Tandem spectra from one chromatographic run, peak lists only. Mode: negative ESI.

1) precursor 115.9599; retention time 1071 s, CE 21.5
115.9614 (5), 99.9244 (100)

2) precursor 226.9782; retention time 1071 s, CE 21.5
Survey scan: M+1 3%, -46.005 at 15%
112.9843 (100), 68.9942 (8)

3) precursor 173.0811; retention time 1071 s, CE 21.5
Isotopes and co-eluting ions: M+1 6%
173.0811 (100), 129.8783 (20), 129.0909 (8), 116.9271 (14), 115.9194 (13), 111.0803 (49), 99.9243 (13), 70.8931 (11), 70.8888 (6), 59.0123 (9)

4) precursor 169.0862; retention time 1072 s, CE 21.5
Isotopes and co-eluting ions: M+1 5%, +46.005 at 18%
169.0861 (34), 141.0912 (4), 125.0959 (100), 125.0593 (7), 123.0802 (4), 97.0647 (5), 83.0488 (3), 73.9812 (3), 71.0487 (10)

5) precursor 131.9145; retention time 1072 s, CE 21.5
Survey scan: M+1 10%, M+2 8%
115.9194 (100), 100.9321 (6), 99.9243 (8)

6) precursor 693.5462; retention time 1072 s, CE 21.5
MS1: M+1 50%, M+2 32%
693.5468 (100), 527.2606 (2), 438.7841 (2), 343.1910 (3), 287.7626 (2), 279.2327 (2), 178.1486 (2), 133.9283 (2), 106.8930 (2), 77.0629 (5)

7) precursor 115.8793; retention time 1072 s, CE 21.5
115.8771 (6), 99.9244 (100), 69.9946 (20)

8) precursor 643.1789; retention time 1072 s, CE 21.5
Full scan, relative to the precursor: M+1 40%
158.9745 (100), 115.9194 (53), 100.9320 (26), 69.0608 (7), 58.9102 (6)

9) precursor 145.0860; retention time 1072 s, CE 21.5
145.0856 (3), 116.9273 (4), 116.9195 (12), 115.9194 (100), 101.9325 (9), 100.9322 (64), 99.9243 (4), 83.0487 (4)

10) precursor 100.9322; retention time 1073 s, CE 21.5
100.9322 (100), 100.9247 (30), 100.9004 (1), 99.9244 (30)

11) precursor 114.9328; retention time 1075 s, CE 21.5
114.9328 (100), 99.9244 (65), 97.9300 (11), 68.9943 (23)

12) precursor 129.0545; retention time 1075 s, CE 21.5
129.0541 (27), 101.0231 (40), 99.9243 (55), 85.0280 (51), 71.0541 (100), 50.9290 (24)

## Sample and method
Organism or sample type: Solanum lycopersicum
Mass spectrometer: Thermo Q Exactive Plus Orbitrap
Study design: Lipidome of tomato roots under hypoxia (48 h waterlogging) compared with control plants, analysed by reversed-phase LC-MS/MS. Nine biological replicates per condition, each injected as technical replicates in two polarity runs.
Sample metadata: treatment: hypoxia (48 h waterlogging); strain: Moneymaker; method: C30 reversed phase, negative mode; material: roots; extract: isopropanol/chloroform/methanol lipid extraction
Title: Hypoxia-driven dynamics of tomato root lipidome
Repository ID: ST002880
